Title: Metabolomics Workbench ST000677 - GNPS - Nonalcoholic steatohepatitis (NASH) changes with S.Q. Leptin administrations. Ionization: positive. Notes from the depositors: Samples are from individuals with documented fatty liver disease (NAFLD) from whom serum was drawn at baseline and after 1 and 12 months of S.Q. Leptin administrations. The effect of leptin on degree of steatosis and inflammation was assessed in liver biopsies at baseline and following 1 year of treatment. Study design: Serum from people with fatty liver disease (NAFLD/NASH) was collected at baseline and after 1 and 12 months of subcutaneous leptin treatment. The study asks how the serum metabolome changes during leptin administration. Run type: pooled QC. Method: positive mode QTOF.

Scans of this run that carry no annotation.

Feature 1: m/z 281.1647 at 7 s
	121.0276, int 4
	122.0318, int 3
	123.0340, int 2
	149.0228, int 53
	150.0258, int 76
	151.0272, int 100
	205.0845, int 4
	206.0887, int 8
	207.0915, int 20
	281.1642, int 27

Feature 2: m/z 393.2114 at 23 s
	112.8950, int 9
	114.8921, int 11
	136.9402, int 3
	252.8552, int 3
	260.9287, int 1
	276.8997, int 2
	292.8746, int 2
	294.8719, int 18
	294.9272, int 3
	393.2079, int 100

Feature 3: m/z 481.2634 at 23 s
	136.9393, int 100
	202.9675, int 6
	218.9426, int 74
	234.9171, int 19
	284.9717, int 7
	300.9468, int 74
	316.9203, int 82
	317.1138, int 5
	382.9489, int 18
	398.9243, int 11

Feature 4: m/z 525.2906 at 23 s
	112.8951, int 27
	114.8923, int 42
	136.9377, int 18
	262.9237, int 33
	278.8990, int 100
	284.9688, int 23
	292.8810, int 17
	360.9579, int 30
	360.9990, int 14
	442.9065, int 55

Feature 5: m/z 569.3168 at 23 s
	112.8947, int 10
	136.9386, int 7
	166.9496, int 8
	291.0347, int 10
	292.8771, int 16
	307.0106, int 83
	389.0136, int 11
	471.0196, int 42
	486.9969, int 16
	569.3102, int 100

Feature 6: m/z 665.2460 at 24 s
	136.9391, int 34
	218.9424, int 34
	234.9167, int 29
	292.8780, int 41
	302.9473, int 28
	316.9196, int 30
	318.9192, int 35
	484.9230, int 27
	566.9205, int 41
	665.2489, int 100

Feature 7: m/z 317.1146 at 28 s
	136.9401, int 100
	218.9435, int 55
	234.9168, int 23
	299.1380, int 6
	317.1156, int 95

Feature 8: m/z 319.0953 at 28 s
	94.9293, int 4
	136.9399, int 14
	138.9377, int 17
	218.9445, int 5
	220.9020, int 3
	220.9412, int 9
	234.9150, int 2
	236.9166, int 4
	274.9100, int 6
	319.0974, int 100

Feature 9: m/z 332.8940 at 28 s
	136.9399, int 100
	176.8734, int 2
	234.9176, int 83
	251.1044, int 2
	332.8930, int 33

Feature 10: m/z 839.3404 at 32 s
	425.1360, int 48
	453.1668, int 100
	839.3399, int 15

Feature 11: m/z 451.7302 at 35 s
	227.1810, int 6
	323.2725, int 8
	415.3191, int 31
	416.3157, int 100
	417.3155, int 20
	433.3071, int 14
	434.3176, int 26
	434.3401, int 16
	435.1736, int 25
	435.3034, int 17

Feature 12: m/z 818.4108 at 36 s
	119.0855, int 9
	135.0803, int 2
	267.1221, int 2
	281.1385, int 5
	387.1792, int 28
	404.2063, int 19
	415.2113, int 100
	432.2372, int 58
	818.4092, int 35

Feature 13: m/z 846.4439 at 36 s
	119.0855, int 13
	135.0802, int 5
	281.1382, int 12
	295.1176, int 4
	397.2000, int 4
	415.2097, int 100
	432.2362, int 52
	846.4387, int 20

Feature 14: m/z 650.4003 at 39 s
	119.0848, int 4
	219.1745, int 51
	415.2121, int 14
	650.4038, int 100

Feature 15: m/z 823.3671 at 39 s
	409.1635, int 12
	437.1936, int 100
	453.1683, int 3
	823.3731, int 46

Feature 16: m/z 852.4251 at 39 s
	437.1929, int 100
	438.1974, int 99

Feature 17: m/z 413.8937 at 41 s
	111.0486, int 13
	119.0879, int 100
	133.0658, int 16
	135.0771, int 13
	189.1590, int 13
	263.1209, int 26
	263.1383, int 34
	396.2983, int 41
	397.1976, int 18
	397.2550, int 18

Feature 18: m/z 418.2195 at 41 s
	119.0852, int 38
	120.0888, int 36
	121.0926, int 11
	122.0956, int 1
	133.0638, int 2
	135.0799, int 4
	136.0819, int 3
	137.0859, int 2
	283.1440, int 2
	418.2194, int 100

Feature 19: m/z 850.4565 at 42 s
	415.2109, int 27
	416.2133, int 60
	417.2184, int 70
	418.2211, int 55
	419.2236, int 22
	433.2428, int 37
	434.2439, int 47
	435.2459, int 34
	437.1924, int 29
	850.4573, int 100

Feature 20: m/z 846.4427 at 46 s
	119.0859, int 9
	135.0806, int 3
	281.1389, int 8
	397.2009, int 2
	415.2112, int 100
	432.2379, int 32
	846.4419, int 16

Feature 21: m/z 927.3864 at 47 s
	379.1021, int 2
	453.1591, int 16
	513.1244, int 4
	513.1801, int 100
	867.3555, int 56
	927.3840, int 83

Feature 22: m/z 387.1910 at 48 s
	83.0504, int 3
	175.0157, int 31
	227.0464, int 3
	231.0789, int 5
	275.0684, int 9
	313.1211, int 6
	314.1239, int 17
	331.1315, int 88
	370.1867, int 26
	387.1951, int 100

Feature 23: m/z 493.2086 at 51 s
	175.0142, int 5
	275.0674, int 4
	321.0333, int 4
	331.1317, int 29
	377.0940, int 10
	387.1964, int 15
	395.1033, int 30
	433.1540, int 19
	451.1635, int 98
	493.2120, int 100

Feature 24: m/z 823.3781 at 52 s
	407.1825, int 5
	408.1882, int 9
	409.1700, int 42
	437.1925, int 100
	438.1972, int 12
	439.1987, int 7
	453.1671, int 8
	454.1692, int 4
	455.1688, int 9
	823.3745, int 78

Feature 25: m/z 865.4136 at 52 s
	437.1936, int 22
	451.2079, int 100
	453.1690, int 25
	865.4059, int 52

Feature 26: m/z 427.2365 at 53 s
	59.0618, int 26
	119.0857, int 3
	283.1808, int 2
	363.3202, int 1
	391.3159, int 2
	392.2933, int 1
	409.3277, int 2
	410.3015, int 2
	410.3160, int 4
	427.2348, int 100

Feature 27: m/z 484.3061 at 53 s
	88.0776, int 1
	88.1124, int 32
	100.1130, int 1
	389.3416, int 2
	403.3571, int 11
	413.3433, int 10
	431.3519, int 18
	449.3635, int 16
	467.3703, int 15
	484.3052, int 100

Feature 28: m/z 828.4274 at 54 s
	119.0855, int 13
	135.0827, int 3
	263.1278, int 19
	397.2008, int 87
	414.2271, int 100
	415.2124, int 39
	432.2380, int 21
	437.1938, int 5
	438.1938, int 5
	828.4324, int 53

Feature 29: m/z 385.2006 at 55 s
	105.0688, int 3
	119.0867, int 2
	133.0648, int 100
	233.1146, int 3
	251.1271, int 67
	332.2635, int 5
	350.2768, int 3
	385.2023, int 12

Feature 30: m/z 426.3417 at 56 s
	89.0592, int 7
	133.0829, int 11
	177.1146, int 8
	215.2051, int 3
	283.1734, int 23
	373.2838, int 4
	390.3539, int 9
	408.3364, int 5
	409.3167, int 66
	426.3430, int 100

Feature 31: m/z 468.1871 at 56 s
	184.0738, int 61
	331.1328, int 16
	377.0995, int 7
	387.1816, int 9
	395.1005, int 25
	395.1223, int 7
	427.1451, int 10
	433.1620, int 7
	451.1671, int 100
	468.1936, int 35

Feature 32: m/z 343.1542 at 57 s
	105.0337, int 25
	163.0741, int 100
	287.0779, int 3
	302.1423, int 15

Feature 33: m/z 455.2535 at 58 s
	59.0623, int 23
	438.3265, int 1
	455.2537, int 100

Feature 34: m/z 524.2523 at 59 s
	331.1315, int 10
	377.0891, int 4
	387.1917, int 6
	395.1005, int 27
	433.1539, int 6
	451.1641, int 100
	507.2267, int 9
	524.2520, int 25

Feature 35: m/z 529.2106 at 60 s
	409.1729, int 14
	473.1432, int 100
	529.2108, int 52

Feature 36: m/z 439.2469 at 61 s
	111.0425, int 5
	119.0843, int 100
	129.0568, int 4
	133.0632, int 14
	261.1111, int 46
	305.1714, int 5
	338.2104, int 5
	379.1940, int 4
	403.3177, int 7
	439.2497, int 63

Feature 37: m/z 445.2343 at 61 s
	59.0620, int 18
	102.1252, int 2
	119.0870, int 6
	120.0913, int 3
	252.1358, int 2
	259.2425, int 2
	344.1363, int 2
	392.3221, int 4
	428.2151, int 17
	445.2386, int 100

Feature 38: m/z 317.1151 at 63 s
	236.2456, int 2
	246.2309, int 6
	254.2542, int 3
	256.9644, int 9
	264.2403, int 7
	281.2463, int 7
	282.2505, int 62
	299.2589, int 3
	300.2620, int 35
	317.1131, int 100

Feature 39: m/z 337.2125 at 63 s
	59.0625, int 59
	133.0652, int 9
	159.1138, int 4
	187.1108, int 5
	216.9490, int 3
	279.0995, int 4
	337.2143, int 100

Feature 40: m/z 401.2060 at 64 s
	59.0628, int 39
	88.1131, int 100
	89.1148, int 25
	133.0642, int 33
	134.0669, int 24
	187.1125, int 17
	188.1147, int 28
	233.1158, int 36
	234.1204, int 52
	341.0942, int 21

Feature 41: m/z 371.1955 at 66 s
	59.0626, int 94
	129.0560, int 2
	157.1002, int 11
	185.1330, int 6
	221.1426, int 3
	268.2590, int 5
	268.2757, int 3
	268.9759, int 3
	353.2637, int 2
	371.1939, int 100

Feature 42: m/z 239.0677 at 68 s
	59.0507, int 5
	59.0643, int 8
	77.0446, int 11
	84.0797, int 6
	105.0335, int 49
	157.0094, int 15
	163.0759, int 100
	169.1005, int 8
	180.9777, int 6
	198.0463, int 6

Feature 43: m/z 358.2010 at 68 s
	173.1288, int 12
	256.9626, int 45
	281.2123, int 9
	309.2329, int 24
	323.2489, int 9
	341.0948, int 100
	341.1665, int 7
	341.1834, int 6
	341.2728, int 9
	358.2034, int 36

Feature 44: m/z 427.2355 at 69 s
	59.0632, int 18
	88.1142, int 4
	89.1159, int 1
	119.0853, int 4
	133.0641, int 1
	211.1068, int 1
	262.9814, int 2
	307.2145, int 1
	367.1446, int 1
	427.2386, int 100

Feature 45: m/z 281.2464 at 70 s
	121.0317, int 5
	122.0327, int 7
	149.0230, int 50
	150.0265, int 86
	151.0275, int 100
	206.0900, int 7
	207.0916, int 18
	263.2130, int 4
	263.2419, int 6
	281.2480, int 18

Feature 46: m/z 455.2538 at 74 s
	59.0624, int 42
	119.0866, int 4
	277.2185, int 1
	279.1266, int 3
	391.3573, int 4
	395.3437, int 3
	414.2618, int 2
	419.3522, int 4
	437.3302, int 1
	455.2538, int 100

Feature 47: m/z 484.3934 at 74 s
	88.1129, int 11
	184.0695, int 8
	389.3454, int 13
	403.3608, int 37
	413.3403, int 31
	421.3685, int 18
	431.3504, int 53
	449.3608, int 60
	467.3737, int 100
	484.3913, int 57

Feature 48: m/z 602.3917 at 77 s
	184.0725, int 11
	526.3263, int 5
	544.3395, int 100
	602.3901, int 21

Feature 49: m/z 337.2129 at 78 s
	59.0621, int 100
	133.0630, int 5
	159.1129, int 2
	187.1080, int 4
	216.9501, int 3
	279.0974, int 7
	337.2118, int 54

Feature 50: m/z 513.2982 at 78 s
	59.0629, int 7
	317.2693, int 4
	432.3864, int 4
	453.1657, int 7
	454.1521, int 5
	454.2282, int 17
	478.3962, int 9
	495.3431, int 5
	496.4035, int 5
	513.3058, int 100

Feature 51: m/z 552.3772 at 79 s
	104.1079, int 3
	184.0726, int 9
	476.3027, int 7
	494.3200, int 100
	517.3851, int 4
	535.4034, int 6
	552.3741, int 21

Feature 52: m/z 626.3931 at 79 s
	184.0712, int 8
	550.3271, int 5
	568.3384, int 100
	591.4723, int 2
	626.3886, int 13

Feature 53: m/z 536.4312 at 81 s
	281.0464, int 9
	339.2473, int 11
	369.2791, int 11
	389.3382, int 9
	405.2997, int 15
	465.3677, int 20
	478.1990, int 12
	483.3932, int 12
	501.3899, int 100
	519.4069, int 55

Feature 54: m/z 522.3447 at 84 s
	86.0972, int 1
	104.1076, int 4
	105.1109, int 1
	124.9997, int 1
	184.0734, int 15
	185.0763, int 7
	186.0779, int 5
	504.3354, int 11
	520.6900, int 1
	522.3464, int 100

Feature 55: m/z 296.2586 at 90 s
	121.0292, int 3
	149.0232, int 100
	205.0851, int 16
	279.1595, int 18
	296.2593, int 4

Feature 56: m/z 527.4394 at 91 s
	59.0630, int 25
	104.1076, int 4
	184.0774, int 5
	219.1758, int 4
	240.1040, int 3
	468.2801, int 8
	478.3315, int 3
	492.3970, int 3
	510.3912, int 4
	527.4429, int 100

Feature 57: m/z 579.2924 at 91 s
	184.0731, int 5
	301.1415, int 100
	460.2563, int 3
	503.3288, int 3
	519.3254, int 13
	520.3416, int 6
	521.3453, int 51
	579.2961, int 22

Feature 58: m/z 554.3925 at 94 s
	104.1079, int 2
	184.0735, int 18
	478.3291, int 7
	496.3405, int 100
	554.3940, int 14

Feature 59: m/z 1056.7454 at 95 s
	459.2445, int 5
	518.3218, int 100
	1056.7435, int 76

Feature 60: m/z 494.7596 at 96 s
	124.9987, int 13
	184.0728, int 100
	228.9967, int 15
	435.1691, int 57
	458.3697, int 16
	459.3339, int 22
	476.3058, int 41
	476.3796, int 22
	477.2241, int 67
	477.3555, int 32

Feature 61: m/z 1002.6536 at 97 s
	459.2516, int 1
	496.3386, int 10
	510.3574, int 1
	518.3223, int 6
	534.2925, int 1
	991.6752, int 40
	992.6797, int 3
	1002.6594, int 100

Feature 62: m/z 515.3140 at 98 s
	104.1079, int 8
	162.9467, int 2
	295.1964, int 1
	313.2747, int 3
	419.1970, int 2
	431.1892, int 4
	478.2617, int 2
	478.3304, int 14
	485.7770, int 6
	515.3148, int 100

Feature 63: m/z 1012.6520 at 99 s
	496.3366, int 1
	518.3213, int 13
	519.3209, int 1
	520.3306, int 1
	544.3444, int 1
	763.9742, int 1
	764.5101, int 1
	1009.4351, int 1
	1010.6616, int 1
	1012.6476, int 100

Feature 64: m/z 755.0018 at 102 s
	104.1069, int 3
	184.0722, int 5
	459.2482, int 16
	478.3267, int 6
	496.3386, int 75
	497.3419, int 3
	518.3214, int 100
	519.3243, int 5
	754.9906, int 29

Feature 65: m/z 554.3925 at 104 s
	104.1070, int 3
	184.0726, int 12
	478.3277, int 8
	496.3400, int 100
	554.3934, int 13

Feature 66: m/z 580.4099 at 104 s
	184.0725, int 12
	504.3427, int 6
	522.3547, int 100
	580.4047, int 22

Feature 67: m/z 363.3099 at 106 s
	89.0644, int 14
	121.0142, int 12
	133.0863, int 12
	149.0229, int 11
	195.1217, int 100
	281.1785, int 26
	285.1755, int 11
	345.1898, int 12
	346.0103, int 17
	346.0303, int 13

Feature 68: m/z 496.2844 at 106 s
	86.0976, int 7
	104.1076, int 33
	124.9998, int 10
	166.0629, int 5
	184.0729, int 100
	258.1100, int 8
	313.2743, int 17
	419.2545, int 7
	478.3297, int 94
	494.7641, int 9

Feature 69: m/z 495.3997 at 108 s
	88.1140, int 4
	184.0728, int 5
	317.2455, int 5
	393.3696, int 4
	435.1725, int 7
	441.3705, int 24
	459.3846, int 23
	477.3979, int 57
	478.3271, int 6
	495.4030, int 100

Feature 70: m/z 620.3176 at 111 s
	104.1070, int 2
	184.0738, int 3
	236.9869, int 1
	321.2130, int 3
	445.2115, int 2
	457.1980, int 3
	501.2327, int 2
	504.2779, int 4
	560.3079, int 11
	620.3230, int 100

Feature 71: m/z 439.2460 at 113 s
	133.0633, int 2
	135.0788, int 4
	207.0981, int 3
	319.1946, int 100
	320.2031, int 2
	379.2182, int 14
	439.2482, int 42

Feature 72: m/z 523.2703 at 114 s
	86.0970, int 4
	104.1073, int 23
	105.1101, int 6
	125.0001, int 5
	184.0728, int 100
	185.0761, int 29
	340.2936, int 5
	504.3429, int 3
	505.3481, int 60
	521.6983, int 5

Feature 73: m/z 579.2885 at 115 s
	59.0617, int 3
	88.1123, int 2
	300.1928, int 2
	301.1415, int 100
	355.2153, int 3
	519.2532, int 2
	519.2834, int 3
	521.3365, int 2
	579.2930, int 69

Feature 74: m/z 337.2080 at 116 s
	59.0624, int 97
	89.0630, int 9
	151.0948, int 19
	152.0985, int 16
	169.1617, int 9
	216.9491, int 5
	279.1014, int 14
	319.1919, int 100
	320.2230, int 6
	320.2885, int 38

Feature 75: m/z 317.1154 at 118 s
	245.2365, int 3
	256.2574, int 2
	256.9665, int 14
	257.2701, int 5
	263.2307, int 6
	268.2391, int 4
	281.2534, int 6
	299.2654, int 5
	300.2617, int 11
	317.1157, int 100

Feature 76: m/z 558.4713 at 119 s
	261.2033, int 17
	263.2366, int 21
	281.2500, int 100
	299.2566, int 20
	317.2687, int 71
	505.4273, int 63
	523.4402, int 75
	541.4345, int 14
	541.4508, int 14
	558.4653, int 70

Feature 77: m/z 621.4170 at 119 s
	104.1076, int 35
	184.0757, int 100
	268.9735, int 44
	341.1846, int 91
	446.1994, int 78
	561.2817, int 49
	562.2702, int 29
	562.3207, int 58
	563.4304, int 68
	604.4714, int 40

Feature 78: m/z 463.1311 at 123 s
	149.0463, int 23
	207.0349, int 66
	223.0641, int 81
	281.0528, int 100
	297.0855, int 57
	355.0703, int 61
	371.0992, int 56
	445.1253, int 30
	446.1142, int 26
	463.1342, int 25

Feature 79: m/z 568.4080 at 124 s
	104.1067, int 3
	184.0721, int 10
	492.3438, int 6
	510.3560, int 100
	568.4036, int 18

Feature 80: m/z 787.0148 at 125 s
	104.1055, int 3
	184.0726, int 3
	473.2606, int 21
	510.3552, int 7
	511.3517, int 3
	511.3685, int 3
	532.3353, int 100
	533.3297, int 3
	544.3493, int 3
	787.0068, int 24

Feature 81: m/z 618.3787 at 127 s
	88.1130, int 26
	119.0848, int 1
	531.2742, int 2
	616.4062, int 1
	618.3783, int 100

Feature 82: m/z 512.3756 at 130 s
	104.1072, int 18
	184.0732, int 54
	185.0746, int 32
	186.0773, int 12
	455.1399, int 23
	456.1393, int 100
	459.3818, int 10
	477.3962, int 16
	494.3533, int 46
	495.4084, int 15

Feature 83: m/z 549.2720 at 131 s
	119.0858, int 35
	120.0891, int 15
	133.0648, int 8
	263.1280, int 10
	264.1313, int 9
	397.2016, int 6
	398.2037, int 14
	412.1823, int 8
	531.2719, int 7
	532.2769, int 100

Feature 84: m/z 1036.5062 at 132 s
	119.0857, int 3
	307.1204, int 2
	397.2039, int 5
	411.1773, int 3
	506.3605, int 5
	531.2740, int 100
	547.2603, int 3
	548.2988, int 53
	1036.5046, int 69

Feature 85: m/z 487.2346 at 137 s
	146.9839, int 2
	149.0352, int 2
	151.0526, int 3
	217.1004, int 10
	235.1082, int 21
	281.0696, int 14
	341.3130, int 4
	443.3442, int 2
	444.2508, int 4
	487.2361, int 100

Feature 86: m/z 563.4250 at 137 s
	162.9553, int 2
	283.1877, int 4
	301.1477, int 1
	301.2092, int 1
	339.2490, int 8
	341.2017, int 1
	503.2481, int 2
	504.2575, int 12
	561.6523, int 2
	563.4280, int 100

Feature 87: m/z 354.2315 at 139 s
	59.0510, int 2
	103.0741, int 4
	295.1933, int 100
	296.1940, int 3
	336.3305, int 3
	337.2253, int 5
	337.2694, int 4
	354.2336, int 47

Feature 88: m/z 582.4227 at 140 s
	184.0729, int 24
	506.3598, int 4
	524.3718, int 100
	582.4252, int 19

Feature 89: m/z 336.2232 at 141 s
	149.0282, int 5
	295.1964, int 100
	301.1682, int 9
	313.2016, int 12
	319.0813, int 5
	319.2893, int 8
	336.2195, int 10

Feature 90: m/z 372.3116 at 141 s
	119.0828, int 11
	165.1661, int 13
	245.2262, int 60
	263.2365, int 100
	283.2620, int 17
	337.2748, int 80
	355.1067, int 22
	355.2828, int 62
	355.3206, int 12
	372.3139, int 64

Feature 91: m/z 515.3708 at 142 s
	247.1651, int 15
	265.1821, int 19
	273.1867, int 15
	291.1878, int 7
	291.2009, int 5
	411.1633, int 5
	434.4151, int 6
	455.1780, int 5
	480.4067, int 12
	515.3633, int 100

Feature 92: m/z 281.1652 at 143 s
	93.0356, int 3
	122.0319, int 4
	123.0312, int 3
	149.0226, int 49
	150.0262, int 72
	151.0267, int 100
	205.0829, int 5
	206.0884, int 12
	207.0927, int 16
	281.1639, int 25

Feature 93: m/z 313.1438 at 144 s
	91.0542, int 75
	149.0226, int 100
	205.0844, int 32
	239.0697, int 6
	253.2231, int 4
	281.2555, int 4
	295.1949, int 16
	295.2172, int 5
	296.1405, int 5
	313.1461, int 59

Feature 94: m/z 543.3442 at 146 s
	104.1067, int 7
	240.1004, int 1
	341.3089, int 3
	447.2856, int 1
	459.2280, int 3
	504.7953, int 1
	506.2906, int 3
	506.3640, int 11
	513.8048, int 4
	543.3446, int 100

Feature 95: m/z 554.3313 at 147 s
	494.1860, int 14
	496.3453, int 100
	498.3512, int 11
	506.2935, int 23
	519.4493, int 9
	537.2023, int 6
	537.4036, int 31
	537.4379, int 15
	546.3495, int 18
	554.3262, int 44

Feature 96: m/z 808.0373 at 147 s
	487.2796, int 19
	546.3536, int 100
	808.0344, int 27

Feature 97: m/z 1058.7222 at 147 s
	487.2752, int 1
	506.3486, int 2
	524.3719, int 9
	546.3534, int 5
	1047.7358, int 46
	1058.7212, int 100

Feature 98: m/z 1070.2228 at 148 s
	104.1063, int 2
	487.2790, int 28
	488.2845, int 4
	546.3542, int 100
	547.3572, int 34
	805.0345, int 2
	1070.2200, int 100

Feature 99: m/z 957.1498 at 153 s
	104.1066, int 5
	487.2793, int 8
	546.3521, int 35
	562.3302, int 3
	616.1796, int 4
	617.1738, int 3
	617.2073, int 4
	816.0125, int 15
	816.0452, int 4
	957.1411, int 100

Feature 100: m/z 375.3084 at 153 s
	57.0716, int 4
	85.1028, int 2
	119.0700, int 2
	256.9657, int 3
	315.2231, int 9
	340.2733, int 3
	357.3008, int 100
	375.3111, int 18
